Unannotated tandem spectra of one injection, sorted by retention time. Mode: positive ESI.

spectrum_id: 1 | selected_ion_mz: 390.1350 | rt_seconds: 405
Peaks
88.0419 | 45%;
101.0361 | 35%;
107.0852 | 63%;
112.0830 | 37%;
120.0817 | 29%;
120.9245 | 37%;
124.1131 | 37%;
125.0942 | 31%;
127.0740 | 54%;
131.1039 | 29%;
135.1155 | 60%;
179.0491 | 35%;
183.1131 | 36%;
192.8787 | 74%;
193.0847 | 30%;
194.1303 | 36%;
195.0687 | 56%;
197.1354 | 33%;
232.0782 | 30%;
245.1608 | 36%;
255.1794 | 82%;
256.2674 | 47%;
263.1584 | 29%;
273.0792 | 31%;
277.1945 | 29%;
285.1512 | 100%;
318.2198 | 84%;
372.2550 | 37%

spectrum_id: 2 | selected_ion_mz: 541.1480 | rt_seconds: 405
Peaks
151.0448 | 10%;
166.1050 | 10%;
207.0637 | 28%;
208.0758 | 14%;
213.1332 | 8%;
215.0531 | 13%;
215.1169 | 8%;
229.0470 | 100%;
230.0537 | 10%;
259.1041 | 8%;
265.0997 | 10%;
265.1085 | 19%;
266.1126 | 8%;
327.1241 | 8%;
361.0793 | 8%;
367.1102 | 18%;
367.1251 | 22%;
412.9407 | 11%;
421.1137 | 17%;
425.1499 | 12%;
425.1666 | 31%;
428.2347 | 15%;
438.3553 | 8%;
497.2615 | 8%;
505.2784 | 8%;
523.1071 | 8%;
523.1754 | 16%;
524.1566 | 14%

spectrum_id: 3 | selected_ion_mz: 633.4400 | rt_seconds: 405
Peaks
207.0643 | 46%;
235.1653 | 44%;
287.1716 | 100%;
309.1704 | 36%;
333.0837 | 43%;
355.2379 | 41%;
369.2242 | 42%;
376.1336 | 60%;
403.0986 | 65%;
409.1705 | 48%;
415.1341 | 38%;
439.3419 | 38%;
439.3680 | 39%;
441.3305 | 62%;
461.1396 | 37%;
477.1212 | 61%;
532.8424 | 41%;
535.3801 | 36%;
540.1913 | 38%;
541.8140 | 34%;
542.9139 | 57%;
567.4258 | 52%;
593.2784 | 38%;
611.8156 | 35%;
615.4006 | 38%;
616.2939 | 35%;
616.3734 | 35%;
617.1840 | 38%

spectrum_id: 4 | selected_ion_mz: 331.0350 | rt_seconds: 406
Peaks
77.0424 | 3%;
95.0540 | 3%;
109.0644 | 5%;
109.0698 | 3%;
121.0686 | 3%;
134.1029 | 3%;
137.0590 | 100%;
137.0677 | 25%;
138.0640 | 4%;
140.0453 | 4%;
155.0666 | 3%;
155.0765 | 4%;
161.0594 | 7%;
177.0555 | 4%;
183.0666 | 23%;
183.0742 | 6%;
211.1186 | 3%;
229.0864 | 2%;
239.0768 | 2%;
249.1388 | 2%;
250.0703 | 3%;
250.1816 | 4%;
272.2565 | 3%

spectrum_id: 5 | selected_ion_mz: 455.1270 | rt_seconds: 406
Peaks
95.0842 | 62%;
119.0946 | 87%;
121.0997 | 37%;
123.1149 | 39%;
132.0916 | 39%;
133.0982 | 62%;
159.1181 | 50%;
165.1486 | 61%;
171.1202 | 39%;
175.1511 | 84%;
184.0684 | 47%;
193.0964 | 40%;
205.1571 | 100%;
207.0638 | 50%;
215.0535 | 90%;
215.0632 | 38%;
215.1808 | 38%;
238.2188 | 54%;
249.0682 | 47%;
288.1588 | 39%;
301.2663 | 74%;
340.1601 | 50%;
411.1794 | 52%;
419.3408 | 50%;
427.2321 | 46%;
437.1616 | 51%;
437.3358 | 85%;
438.1692 | 62%

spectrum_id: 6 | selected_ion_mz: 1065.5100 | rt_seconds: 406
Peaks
205.0547 | 31%;
345.0974 | 39%;
415.1362 | 34%;
425.2314 | 55%;
489.1213 | 41%;
507.1287 | 34%;
538.2314 | 39%;
577.0341 | 34%;
586.1561 | 44%;
595.8909 | 36%;
616.4115 | 100%;
687.3846 | 47%;
705.2723 | 50%;
733.2733 | 38%;
756.9455 | 39%;
800.3181 | 47%;
854.5895 | 39%;
880.0622 | 33%;
902.3260 | 38%;
962.1374 | 39%;
962.2166 | 33%;
1013.6356 | 33%;
1023.4262 | 33%;
1029.6351 | 38%;
1045.1273 | 39%;
1045.8325 | 36%;
1049.1121 | 45%;
1060.1093 | 39%

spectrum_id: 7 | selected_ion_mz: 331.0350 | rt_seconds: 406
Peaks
77.0443 | 3%;
109.0672 | 12%;
137.0603 | 100%;
138.0634 | 6%;
140.0482 | 6%;
155.0742 | 3%;
161.0598 | 3%;
183.0659 | 14%;
204.1755 | 3%;
207.0764 | 2%;
214.1346 | 3%;
215.1783 | 2%;
250.0751 | 2%

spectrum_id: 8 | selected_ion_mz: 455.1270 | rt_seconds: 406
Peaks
89.0635 | 51%;
95.0221 | 38%;
95.0943 | 34%;
107.0834 | 34%;
135.1176 | 34%;
149.0225 | 50%;
149.0330 | 63%;
157.1104 | 37%;
159.1262 | 63%;
174.1365 | 31%;
175.1171 | 35%;
215.0537 | 100%;
232.1929 | 41%;
241.0424 | 52%;
249.0884 | 45%;
261.1886 | 36%;
263.1617 | 41%;
263.1976 | 31%;
281.1106 | 34%;
283.1556 | 32%;
369.1949 | 52%;
379.0846 | 77%;
379.3015 | 53%;
411.3210 | 32%;
419.3356 | 33%;
420.3257 | 47%;
421.1777 | 32%;
437.3407 | 68%

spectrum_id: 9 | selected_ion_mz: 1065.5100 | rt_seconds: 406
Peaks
245.0627 | 2%;
285.9803 | 2%;
286.1314 | 2%;
409.1952 | 2%;
438.2430 | 2%;
492.1402 | 9%;
508.1419 | 2%;
517.3575 | 2%;
589.1616 | 3%;
681.3769 | 2%;
687.3141 | 2%;
733.2448 | 2%;
737.2002 | 2%;
738.9398 | 2%;
752.8663 | 2%;
787.1572 | 2%;
858.3004 | 3%;
859.3468 | 4%;
885.2502 | 3%;
886.3206 | 2%;
893.1219 | 3%;
910.1562 | 2%;
911.1326 | 3%;
959.4916 | 5%;
1010.5581 | 2%;
1045.8806 | 2%;
1045.9777 | 2%;
1065.4976 | 100%

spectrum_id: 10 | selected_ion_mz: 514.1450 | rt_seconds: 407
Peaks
95.0729 | 5%;
102.0613 | 5%;
149.0221 | 35%;
149.0335 | 15%;
150.0246 | 12%;
150.0319 | 7%;
151.0290 | 12%;
193.0094 | 6%;
206.0392 | 6%;
207.0650 | 30%;
207.0779 | 5%;
208.0653 | 27%;
209.0622 | 7%;
209.0725 | 7%;
210.0757 | 13%;
248.0657 | 6%;
265.1081 | 71%;
266.1109 | 80%;
267.1120 | 100%;
267.1289 | 13%;
268.1128 | 44%;
268.1261 | 13%;
269.1141 | 5%;
289.0897 | 6%;
289.1094 | 15%;
290.1048 | 11%;
389.2350 | 7%;
404.2220 | 5%

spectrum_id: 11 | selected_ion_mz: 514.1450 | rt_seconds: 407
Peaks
149.0250 | 30%;
150.0312 | 17%;
151.0326 | 15%;
189.0546 | 5%;
206.0464 | 8%;
207.0587 | 5%;
207.0682 | 12%;
208.0661 | 13%;
209.0671 | 4%;
209.0759 | 17%;
229.0576 | 12%;
247.0629 | 4%;
265.1104 | 67%;
265.1306 | 5%;
266.1140 | 100%;
267.1138 | 89%;
268.1169 | 49%;
268.1369 | 5%;
269.1173 | 5%;
273.1635 | 8%;
287.0909 | 15%;
288.0835 | 5%;
289.0891 | 14%;
289.1028 | 16%;
307.1071 | 7%;
377.3133 | 5%;
483.3517 | 5%;
510.8032 | 5%

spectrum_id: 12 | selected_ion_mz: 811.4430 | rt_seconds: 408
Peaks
109.0972 | 10%;
119.0859 | 9%;
133.0999 | 11%;
179.1875 | 13%;
221.1536 | 15%;
235.1783 | 10%;
249.1790 | 23%;
249.1867 | 13%;
257.1987 | 33%;
298.2051 | 9%;
301.2324 | 22%;
321.0722 | 10%;
339.0401 | 11%;
419.3385 | 11%;
437.3399 | 55%;
437.3733 | 43%;
438.3526 | 9%;
455.3516 | 100%;
455.3933 | 11%;
456.3608 | 30%;
456.3802 | 24%;
511.1628 | 9%;
573.9285 | 10%;
617.1811 | 12%;
744.4940 | 12%;
755.1854 | 13%;
794.4608 | 22%;
811.4445 | 62%

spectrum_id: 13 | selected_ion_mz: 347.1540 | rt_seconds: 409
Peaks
95.0874 | 30%;
109.0642 | 24%;
115.0181 | 23%;
131.0862 | 31%;
137.0643 | 23%;
138.0254 | 39%;
139.0742 | 26%;
139.0939 | 65%;
143.0917 | 26%;
147.0808 | 46%;
151.1152 | 26%;
157.0299 | 31%;
161.1408 | 67%;
170.0235 | 44%;
176.1566 | 37%;
215.1387 | 73%;
231.1171 | 55%;
231.1253 | 31%;
233.1772 | 25%;
234.1523 | 31%;
248.1262 | 23%;
250.1735 | 27%;
251.1309 | 25%;
270.0880 | 34%;
279.0872 | 27%;
302.1933 | 100%;
305.1249 | 25%;
307.0760 | 28%

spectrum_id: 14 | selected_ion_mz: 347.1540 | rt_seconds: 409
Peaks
84.0887 | 41%;
91.0493 | 35%;
105.0341 | 49%;
122.0319 | 41%;
125.0289 | 36%;
133.0685 | 88%;
137.0547 | 35%;
145.1049 | 70%;
153.0931 | 35%;
160.0945 | 38%;
164.0792 | 41%;
203.1497 | 35%;
204.0652 | 54%;
215.1487 | 100%;
218.1370 | 43%;
220.0781 | 39%;
220.1380 | 78%;
233.1471 | 61%;
234.1553 | 75%;
251.1912 | 68%;
255.1859 | 51%;
255.2156 | 67%;
266.1015 | 35%;
267.0981 | 36%;
301.2180 | 48%;
312.2862 | 70%;
329.1638 | 42%;
330.2014 | 52%

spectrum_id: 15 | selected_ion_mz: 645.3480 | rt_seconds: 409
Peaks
109.1002 | 19%;
149.0238 | 54%;
149.1369 | 19%;
157.0525 | 54%;
158.0479 | 18%;
163.1530 | 22%;
171.1174 | 20%;
175.1446 | 23%;
207.0644 | 32%;
215.0910 | 25%;
215.1010 | 20%;
227.1812 | 20%;
229.1711 | 20%;
239.1452 | 20%;
265.1118 | 100%;
299.2130 | 27%;
323.2379 | 23%;
339.2661 | 33%;
341.2926 | 24%;
342.2886 | 19%;
401.6605 | 20%;
435.3265 | 49%;
451.3381 | 38%;
453.3269 | 27%;
523.1391 | 26%;
603.2510 | 22%;
604.2892 | 31%;
627.3530 | 25%

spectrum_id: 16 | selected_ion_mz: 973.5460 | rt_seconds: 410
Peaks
172.0704 | 12%;
205.1714 | 19%;
233.1862 | 13%;
249.1924 | 13%;
287.2386 | 13%;
309.1198 | 18%;
338.1092 | 12%;
403.3394 | 13%;
410.3504 | 24%;
421.3445 | 59%;
421.3603 | 30%;
422.3459 | 14%;
439.3547 | 100%;
439.3711 | 77%;
440.3558 | 27%;
527.1448 | 17%;
579.3700 | 28%;
597.3902 | 35%;
597.4459 | 14%;
615.3843 | 49%;
615.4075 | 36%;
616.3965 | 18%;
629.3881 | 16%;
633.3934 | 14%;
633.4126 | 14%;
725.4268 | 18%;
757.4161 | 21%;
819.8590 | 17%

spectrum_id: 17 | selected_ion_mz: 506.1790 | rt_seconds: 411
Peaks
149.0233 | 67%;
150.0262 | 2%;
207.0652 | 100%;
208.0691 | 7%;
265.1071 | 90%;
266.1096 | 10%

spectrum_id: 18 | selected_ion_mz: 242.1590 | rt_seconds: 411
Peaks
109.0775 | 3%;
170.0965 | 4%;
184.1126 | 9%;
185.1204 | 100%;
186.1223 | 8%;
186.1345 | 3%;
198.1260 | 4%;
199.1348 | 9%;
209.1257 | 2%;
212.1485 | 3%;
213.1532 | 2%;
224.1454 | 4%

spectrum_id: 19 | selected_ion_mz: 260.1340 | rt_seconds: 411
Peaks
91.0518 | 15%;
103.0535 | 16%;
105.0354 | 100%;
105.0687 | 29%;
105.0748 | 19%;
115.0546 | 25%;
117.0683 | 21%;
119.9887 | 11%;
133.0637 | 78%;
136.1210 | 24%;
137.0660 | 17%;
144.0895 | 13%;
146.0973 | 13%;
160.1097 | 16%;
161.0602 | 60%;
174.1257 | 16%;
174.1329 | 11%;
179.0732 | 11%;
179.1546 | 14%;
183.1148 | 13%;
189.1584 | 14%;
203.1809 | 14%;
209.1125 | 17%;
216.1741 | 24%;
217.1882 | 13%;
218.1570 | 14%;
230.1832 | 14%;
245.1006 | 12%

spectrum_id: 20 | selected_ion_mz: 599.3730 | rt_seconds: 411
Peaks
109.1020 | 33%;
121.0996 | 19%;
133.1013 | 20%;
159.1155 | 27%;
161.1330 | 38%;
163.1474 | 26%;
173.1357 | 27%;
175.1497 | 22%;
177.1620 | 36%;
187.1477 | 28%;
189.1657 | 66%;
190.1733 | 17%;
201.1604 | 54%;
203.1791 | 64%;
203.1863 | 26%;
215.1777 | 36%;
217.1955 | 27%;
218.1980 | 19%;
229.1897 | 29%;
241.1959 | 43%;
243.2099 | 32%;
255.2060 | 27%;
255.2172 | 29%;
283.2401 | 23%;
365.3228 | 24%;
405.3484 | 100%;
406.3520 | 30%;
423.3608 | 34%

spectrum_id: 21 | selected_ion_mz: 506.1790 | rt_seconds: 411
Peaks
149.0230 | 78%;
189.0546 | 2%;
207.0646 | 100%;
208.0693 | 7%;
265.1066 | 89%;
266.1102 | 9%

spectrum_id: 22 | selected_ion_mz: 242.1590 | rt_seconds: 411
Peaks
129.0761 | 3%;
170.0874 | 2%;
184.1110 | 6%;
185.1201 | 100%;
185.1309 | 20%;
186.1241 | 19%;
187.1555 | 2%;
198.1207 | 4%;
198.1308 | 8%;
199.1364 | 7%;
200.1418 | 3%;
201.0775 | 3%;
208.1129 | 2%;
209.1272 | 2%;
212.1496 | 3%;
224.1344 | 3%;
224.1423 | 5%;
225.1435 | 2%

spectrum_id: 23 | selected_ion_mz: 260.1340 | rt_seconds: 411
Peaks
105.0190 | 11%;
105.0285 | 13%;
105.0336 | 15%;
121.0906 | 15%;
132.0977 | 28%;
133.0661 | 100%;
134.1057 | 33%;
136.1193 | 17%;
143.0771 | 20%;
160.1173 | 15%;
165.1260 | 10%;
172.1166 | 15%;
175.0803 | 14%;
175.1389 | 11%;
177.1317 | 24%;
187.1329 | 12%;
188.1341 | 10%;
188.1441 | 22%;
190.1602 | 13%;
217.0398 | 17%;
217.1786 | 19%;
218.1606 | 21%;
220.1664 | 12%;
230.0983 | 15%;
230.1865 | 22%;
231.1926 | 16%;
246.2187 | 14%;
254.9271 | 14%

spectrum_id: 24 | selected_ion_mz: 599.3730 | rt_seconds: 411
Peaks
121.1030 | 17%;
123.1232 | 29%;
141.0218 | 21%;
147.1163 | 18%;
149.1341 | 23%;
163.1508 | 27%;
175.1497 | 39%;
177.1657 | 23%;
187.1440 | 16%;
189.1651 | 37%;
201.1633 | 27%;
203.1834 | 44%;
215.1794 | 27%;
217.1919 | 20%;
217.1986 | 40%;
227.1835 | 17%;
229.1946 | 27%;
241.1907 | 19%;
243.2149 | 19%;
269.2351 | 16%;
403.3502 | 19%;
405.3525 | 100%;
406.3492 | 30%;
406.3678 | 17%;
423.3699 | 16%;
581.3826 | 21%;
582.3829 | 20%;
599.3770 | 64%

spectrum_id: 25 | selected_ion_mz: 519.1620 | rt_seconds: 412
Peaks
85.0278 | 8%;
114.0943 | 10%;
121.0985 | 10%;
149.0240 | 14%;
157.0925 | 24%;
183.1229 | 8%;
189.0583 | 19%;
207.0642 | 43%;
255.0822 | 18%;
265.1137 | 34%;
278.2562 | 8%;
279.1388 | 8%;
299.2078 | 8%;
305.1051 | 100%;
323.1461 | 14%;
323.1568 | 7%;
345.1337 | 23%;
383.1960 | 7%;
425.1941 | 9%;
446.2162 | 8%;
461.1404 | 16%;
462.1581 | 11%;
473.1182 | 8%;
481.0984 | 8%;
493.2124 | 9%;
498.2227 | 21%;
498.7349 | 8%;
499.2219 | 14%

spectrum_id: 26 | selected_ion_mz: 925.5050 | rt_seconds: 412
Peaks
159.0286 | 2%;
163.0663 | 3%;
243.1824 | 2%;
405.3208 | 9%;
406.3215 | 8%;
423.3259 | 100%;
423.3618 | 22%;
424.3156 | 4%;
424.3330 | 16%;
424.3542 | 6%;
424.3702 | 3%;
441.3300 | 10%;
441.3476 | 11%;
442.3387 | 2%;
581.3384 | 8%;
582.3530 | 8%;
582.3824 | 4%;
599.3868 | 3%;
600.3611 | 2%;
617.3699 | 10%;
779.4326 | 3%;
925.5065 | 6%

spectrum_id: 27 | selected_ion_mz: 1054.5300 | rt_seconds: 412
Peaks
354.1325 | 1%;
379.0160 | 1%;
392.1339 | 1%;
415.1142 | 1%;
487.3473 | 1%;
508.1418 | 1%;
509.1398 | 1%;
566.3365 | 1%;
576.6244 | 1%;
582.2158 | 1%;
586.1960 | 1%;
646.9598 | 1%;
656.2201 | 1%;
752.8900 | 1%;
803.9905 | 1%;
808.6443 | 1%;
834.4305 | 1%;
913.9092 | 1%;
960.4348 | 1%;
973.4734 | 1%;
996.1867 | 1%;
1002.6395 | 1%;
1010.5115 | 1%;
1010.5406 | 2%;
1036.8568 | 1%;
1046.8381 | 1%;
1049.1375 | 1%;
1054.5188 | 100%

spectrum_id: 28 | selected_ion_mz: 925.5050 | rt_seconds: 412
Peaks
159.0292 | 2%;
309.1125 | 2%;
393.3185 | 3%;
405.3141 | 5%;
405.3348 | 8%;
423.3258 | 100%;
423.3672 | 4%;
424.3322 | 34%;
425.3506 | 4%;
441.3364 | 22%;
442.3532 | 6%;
475.1062 | 5%;
511.1583 | 5%;
581.3528 | 12%;
581.3713 | 4%;
582.3421 | 11%;
599.3467 | 6%;
599.3699 | 6%;
617.3769 | 6%;
735.4033 | 3%;
767.8112 | 4%;
775.8462 | 2%;
779.4125 | 3%;
779.4402 | 2%

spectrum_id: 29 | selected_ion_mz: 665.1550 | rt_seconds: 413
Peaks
149.0253 | 11%;
189.0557 | 3%;
207.0667 | 51%;
208.0665 | 4%;
265.1075 | 37%;
266.1118 | 3%;
355.0826 | 14%;
356.0769 | 2%;
367.0885 | 3%;
411.0370 | 8%;
413.1246 | 29%;
414.1406 | 5%;
450.1005 | 5%;
450.1165 | 5%;
469.0809 | 100%;
470.0858 | 22%;
471.0930 | 3%;
487.0980 | 3%;
617.0888 | 5%;
617.1198 | 4%;
618.1033 | 2%

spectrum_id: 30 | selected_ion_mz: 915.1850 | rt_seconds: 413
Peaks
207.0612 | 3%;
248.1046 | 2%;
265.1000 | 5%;
266.1121 | 2%;
413.1233 | 19%;
413.1414 | 7%;
414.1292 | 6%;
427.0004 | 5%;
427.0151 | 7%;
427.0322 | 6%;
428.0118 | 3%;
484.0503 | 4%;
485.0520 | 100%;
486.0641 | 17%;
487.0403 | 2%;
487.0580 | 13%;
543.0991 | 4%;
838.1104 | 3%;
839.1246 | 24%;
840.1094 | 2%;
840.1420 | 5%;
897.1698 | 54%;
898.1669 | 28%;
899.1824 | 3%;
915.1819 | 24%

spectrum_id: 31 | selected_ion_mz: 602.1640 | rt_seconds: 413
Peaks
149.0257 | 54%;
185.0805 | 8%;
207.0661 | 100%;
208.0671 | 17%;
243.0574 | 7%;
247.0551 | 28%;
248.0478 | 11%;
256.0609 | 6%;
265.1074 | 87%;
266.1007 | 7%;
266.1136 | 15%;
275.0854 | 21%;
275.1022 | 9%;
287.0478 | 8%;
355.0764 | 16%;
355.0933 | 9%;
359.0922 | 36%;
387.1191 | 32%;
411.0461 | 8%;
413.1147 | 7%;
413.1299 | 20%;
433.0868 | 9%;
450.1105 | 6%;
453.0663 | 15%;
453.0900 | 15%;
469.0833 | 65%;
470.0779 | 11%;
509.1367 | 60%

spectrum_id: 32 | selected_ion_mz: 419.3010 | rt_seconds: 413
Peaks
93.0700 | 41%;
105.0735 | 41%;
107.0872 | 100%;
107.0984 | 43%;
109.1018 | 39%;
114.0922 | 96%;
119.0928 | 53%;
121.1027 | 84%;
133.1017 | 45%;
147.1198 | 72%;
149.0232 | 49%;
157.1001 | 63%;
169.0999 | 43%;
171.1152 | 52%;
173.1270 | 42%;
177.1641 | 63%;
183.1224 | 33%;
187.1482 | 30%;
199.1492 | 42%;
201.1570 | 39%;
201.1713 | 38%;
211.1527 | 32%;
213.1631 | 77%;
214.1690 | 40%;
215.1758 | 51%;
225.1662 | 39%;
239.1795 | 41%;
401.3134 | 44%

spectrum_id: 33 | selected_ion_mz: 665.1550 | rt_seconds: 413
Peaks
149.0231 | 17%;
189.0537 | 2%;
207.0653 | 49%;
208.0639 | 2%;
208.0741 | 6%;
265.1086 | 35%;
266.1067 | 2%;
353.0010 | 6%;
355.0840 | 10%;
411.0425 | 10%;
413.1231 | 28%;
450.1059 | 11%;
451.1107 | 3%;
469.0797 | 100%;
470.0817 | 15%;
470.1025 | 3%;
487.0977 | 4%;
617.0980 | 14%;
618.1186 | 2%

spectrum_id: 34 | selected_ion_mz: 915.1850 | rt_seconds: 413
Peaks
131.0787 | 3%;
207.0660 | 8%;
207.0751 | 2%;
265.0964 | 2%;
265.1137 | 3%;
368.9703 | 7%;
413.1236 | 26%;
414.1223 | 3%;
427.0121 | 22%;
428.0179 | 2%;
443.0629 | 3%;
484.0462 | 5%;
484.0677 | 2%;
485.0511 | 100%;
486.0559 | 21%;
487.0524 | 7%;
781.0820 | 5%;
838.1317 | 4%;
839.1217 | 23%;
839.1655 | 2%;
840.1255 | 9%;
840.1664 | 2%;
843.1588 | 3%;
897.1658 | 63%;
898.1671 | 26%;
899.1600 | 3%;
915.1819 | 38%

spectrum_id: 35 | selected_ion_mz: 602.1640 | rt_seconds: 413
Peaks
129.0230 | 6%;
149.0233 | 36%;
207.0668 | 100%;
208.0661 | 4%;
247.0504 | 13%;
247.0630 | 7%;
265.1088 | 80%;
266.1112 | 10%;
275.0844 | 20%;
276.0859 | 4%;
353.0034 | 5%;
355.0747 | 9%;
359.0867 | 14%;
387.1189 | 31%;
388.1188 | 6%;
411.0357 | 10%;
413.1209 | 12%;
433.0852 | 10%;
453.0742 | 5%;
454.0866 | 3%;
469.0830 | 52%;
470.0897 | 10%;
507.1519 | 4%;
507.1722 | 4%;
509.1298 | 21%;
509.1498 | 8%;
510.1454 | 8%;
559.0767 | 3%

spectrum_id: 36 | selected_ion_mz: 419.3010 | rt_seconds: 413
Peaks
95.0843 | 35%;
107.0858 | 54%;
109.0995 | 53%;
145.0989 | 35%;
147.1182 | 75%;
149.1388 | 32%;
157.1004 | 48%;
161.1290 | 44%;
163.1435 | 39%;
173.1317 | 34%;
173.1408 | 36%;
175.1487 | 31%;
184.1254 | 33%;
189.1669 | 35%;
201.1638 | 42%;
210.1465 | 31%;
211.1465 | 36%;
227.1774 | 100%;
231.1777 | 36%;
233.1997 | 37%;
241.2005 | 34%;
265.1908 | 41%;
283.2038 | 32%;
285.2254 | 34%;
297.2252 | 38%;
335.1295 | 41%;
384.1806 | 32%;
401.3353 | 36%

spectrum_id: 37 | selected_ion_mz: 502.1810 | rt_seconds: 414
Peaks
189.1679 | 4%;
201.1316 | 4%;
211.1625 | 5%;
220.0907 | 5%;
229.0441 | 12%;
229.0599 | 8%;
262.0830 | 5%;
265.1161 | 15%;
273.0753 | 5%;
274.0935 | 4%;
278.1346 | 7%;
305.0972 | 6%;
306.0990 | 4%;
310.2324 | 6%;
331.1147 | 54%;
332.1150 | 10%;
332.1268 | 6%;
345.0622 | 4%;
346.0696 | 4%;
403.0986 | 100%;
403.1560 | 4%;
404.1039 | 10%;
444.1552 | 7%;
444.1711 | 8%;
445.1664 | 4%;
484.3374 | 4%;
492.6995 | 4%;
492.8437 | 4%

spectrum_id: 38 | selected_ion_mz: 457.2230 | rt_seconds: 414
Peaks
238.2184 | 100%;
239.2128 | 3%;
239.2227 | 11%;
274.1945 | 26%;
275.1948 | 8%;
360.2587 | 2%

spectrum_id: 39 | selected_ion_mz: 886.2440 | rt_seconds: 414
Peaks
247.1007 | 9%;
265.1103 | 9%;
339.1935 | 8%;
399.1255 | 7%;
415.2325 | 13%;
424.1573 | 10%;
453.1138 | 53%;
453.1299 | 20%;
454.1190 | 100%;
455.1185 | 86%;
455.1386 | 53%;
455.2052 | 6%;
456.1228 | 54%;
456.1960 | 13%;
457.0533 | 6%;
662.1644 | 6%;
662.3364 | 8%;
671.7284 | 10%;
809.1387 | 5%;
810.1674 | 59%;
811.1532 | 9%;
811.1782 | 9%;
828.2081 | 8%;
865.1511 | 9%;
868.2186 | 9%;
869.2117 | 8%;
877.9666 | 13%;
886.2320 | 39%

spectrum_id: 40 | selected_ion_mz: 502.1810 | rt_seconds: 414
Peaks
149.0230 | 5%;
175.0568 | 7%;
200.1746 | 3%;
207.0628 | 9%;
219.0508 | 4%;
229.0597 | 7%;
239.0578 | 5%;
249.1039 | 3%;
256.2032 | 4%;
265.1204 | 11%;
273.0706 | 5%;
278.1364 | 9%;
278.1488 | 6%;
279.1322 | 4%;
305.0976 | 4%;
321.1381 | 3%;
331.1148 | 83%;
332.1143 | 8%;
332.1778 | 7%;
340.1438 | 3%;
345.0609 | 4%;
395.3531 | 5%;
403.0990 | 100%;
404.1033 | 16%;
431.3024 | 5%;
444.1705 | 14%;
484.2250 | 5%;
485.2274 | 6%

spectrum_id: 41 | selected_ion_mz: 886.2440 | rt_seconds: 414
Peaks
133.0872 | 9%;
265.1111 | 13%;
265.1196 | 9%;
384.2040 | 9%;
399.0514 | 11%;
453.1123 | 43%;
454.1092 | 44%;
454.1240 | 28%;
455.1205 | 100%;
456.1096 | 26%;
456.1278 | 37%;
456.1629 | 9%;
457.1322 | 8%;
457.1836 | 10%;
463.3812 | 13%;
472.1353 | 7%;
501.1317 | 11%;
515.2543 | 11%;
708.3105 | 9%;
810.1508 | 18%;
810.1729 | 55%;
825.3932 | 7%;
841.5537 | 8%;
865.4686 | 8%;
868.1940 | 12%;
868.2202 | 35%;
868.2452 | 11%;
886.2510 | 67%

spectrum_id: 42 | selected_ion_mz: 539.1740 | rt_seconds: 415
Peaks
149.0236 | 54%;
179.9986 | 9%;
189.0098 | 10%;
207.0665 | 89%;
208.0322 | 8%;
208.0693 | 8%;
212.0077 | 58%;
217.0361 | 11%;
218.0329 | 13%;
225.0510 | 6%;
240.0390 | 100%;
241.0385 | 6%;
245.0710 | 6%;
246.0641 | 12%;
247.0509 | 9%;
247.0605 | 18%;
264.0960 | 6%;
265.1092 | 38%;
268.0693 | 95%;
275.0841 | 31%;
283.0894 | 8%;
296.1016 | 60%;
324.1312 | 17%;
343.1058 | 13%;
375.0422 | 11%;
387.1171 | 6%;
469.0819 | 8%;
509.1318 | 27%

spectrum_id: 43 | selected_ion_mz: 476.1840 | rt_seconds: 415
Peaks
167.0097 | 9%;
180.0003 | 39%;
181.9952 | 9%;
189.0046 | 32%;
195.0395 | 3%;
208.0288 | 13%;
208.0381 | 5%;
210.0290 | 8%;
212.0069 | 92%;
217.0353 | 15%;
217.0470 | 4%;
225.0425 | 4%;
230.9814 | 4%;
236.0616 | 11%;
238.0580 | 5%;
240.0388 | 100%;
243.0569 | 4%;
245.0666 | 4%;
268.0691 | 51%;
269.0721 | 4%;
283.0854 | 5%;
287.0432 | 6%;
296.1011 | 18%;
301.0952 | 5%;
343.1074 | 12%;
404.9935 | 6%;
423.0061 | 6%;
461.0582 | 3%

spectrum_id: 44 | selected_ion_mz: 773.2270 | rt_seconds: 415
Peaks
352.9946 | 3%;
411.0395 | 10%;
469.0792 | 100%;
470.0823 | 14%;
639.1373 | 39%;
640.1428 | 18%;
640.1751 | 3%;
755.2271 | 4%;
773.2354 | 93%

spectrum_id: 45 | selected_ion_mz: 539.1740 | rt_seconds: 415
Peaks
149.0234 | 65%;
179.9974 | 7%;
189.0046 | 9%;
197.0482 | 6%;
207.0661 | 100%;
208.0307 | 8%;
208.0662 | 6%;
212.0076 | 51%;
217.0352 | 8%;
225.0440 | 9%;
236.0634 | 8%;
240.0378 | 84%;
245.0659 | 9%;
246.0665 | 17%;
247.0531 | 21%;
265.1063 | 27%;
268.0712 | 84%;
275.0860 | 30%;
283.0821 | 7%;
287.0444 | 6%;
296.1015 | 69%;
324.1329 | 19%;
343.1042 | 12%;
375.0428 | 12%;
433.0830 | 9%;
507.1516 | 7%;
509.1350 | 31%;
510.1384 | 7%

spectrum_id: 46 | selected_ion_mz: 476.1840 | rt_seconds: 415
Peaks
156.9979 | 6%;
167.0108 | 8%;
179.9994 | 37%;
181.9975 | 12%;
189.0049 | 34%;
197.0466 | 5%;
203.0045 | 4%;
208.0318 | 14%;
210.0267 | 4%;
212.0073 | 100%;
213.0069 | 3%;
217.0372 | 19%;
225.0456 | 4%;
230.9797 | 5%;
236.0605 | 12%;
238.0578 | 5%;
240.0386 | 93%;
243.0508 | 4%;
245.0742 | 4%;
268.0697 | 46%;
269.0708 | 3%;
283.0825 | 6%;
287.0452 | 10%;
296.1027 | 17%;
343.1081 | 15%;
405.0010 | 4%;
423.0064 | 7%;
461.0597 | 3%

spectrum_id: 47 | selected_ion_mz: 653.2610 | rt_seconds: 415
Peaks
189.0503 | 11%;
289.1018 | 5%;
349.1233 | 100%;
350.1279 | 11%

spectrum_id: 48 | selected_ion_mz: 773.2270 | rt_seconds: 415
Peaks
352.9967 | 4%;
411.0416 | 13%;
469.0804 | 100%;
470.0874 | 16%;
487.0904 | 3%;
581.1015 | 3%;
639.1389 | 46%;
640.1448 | 14%;
681.1442 | 2%;
713.2083 | 2%;
715.2021 | 2%;
755.2158 | 2%;
755.2465 | 3%;
773.2321 | 80%

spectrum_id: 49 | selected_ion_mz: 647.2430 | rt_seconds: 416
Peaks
197.0464 | 9%;
207.0596 | 10%;
283.0812 | 16%;
297.1089 | 15%;
299.1107 | 10%;
301.1019 | 15%;
343.1042 | 86%;
353.0898 | 11%;
353.1060 | 13%;
367.1092 | 16%;
395.0970 | 15%;
396.1098 | 13%;
403.1302 | 62%;
404.1306 | 20%;
427.1622 | 12%;
453.1429 | 62%;
454.1452 | 11%;
455.1219 | 17%;
481.1024 | 14%;
495.1855 | 12%;
495.6935 | 15%;
513.1652 | 100%;
514.1721 | 31%;
525.2379 | 20%;
529.1944 | 17%;
587.2253 | 11%;
587.2505 | 20%;
630.3821 | 13%

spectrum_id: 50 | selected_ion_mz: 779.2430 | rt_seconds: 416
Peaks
349.1234 | 67%;
350.1177 | 2%;
350.1313 | 4%;
475.0964 | 100%;
476.1043 | 16%

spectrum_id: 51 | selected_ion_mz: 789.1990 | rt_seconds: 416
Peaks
327.1836 | 4%;
328.1953 | 5%;
368.9747 | 8%;
401.0385 | 5%;
411.0258 | 6%;
427.0110 | 100%;
428.0161 | 23%;
484.0507 | 13%;
485.0509 | 62%;
485.0670 | 30%;
486.0551 | 11%;
487.0579 | 15%;
595.0485 | 4%;
597.0593 | 5%;
613.0955 | 7%;
638.1031 | 4%;
655.1116 | 10%;
656.1287 | 5%;
669.1191 | 10%;
670.1262 | 8%;
671.1478 | 5%;
731.1663 | 13%;
771.1821 | 36%;
771.2111 | 38%;
772.1952 | 29%;
772.2385 | 4%;
773.1974 | 5%;
780.9402 | 4%

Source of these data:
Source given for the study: cover crops
Study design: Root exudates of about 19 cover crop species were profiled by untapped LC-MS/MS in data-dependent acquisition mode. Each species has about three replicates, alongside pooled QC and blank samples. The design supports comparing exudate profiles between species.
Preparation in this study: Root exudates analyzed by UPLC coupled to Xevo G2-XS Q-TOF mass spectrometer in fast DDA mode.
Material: root exudate
Title: CoverCrop RootExudates LCMS/MS DDA
Keywords: cover crops
MassIVE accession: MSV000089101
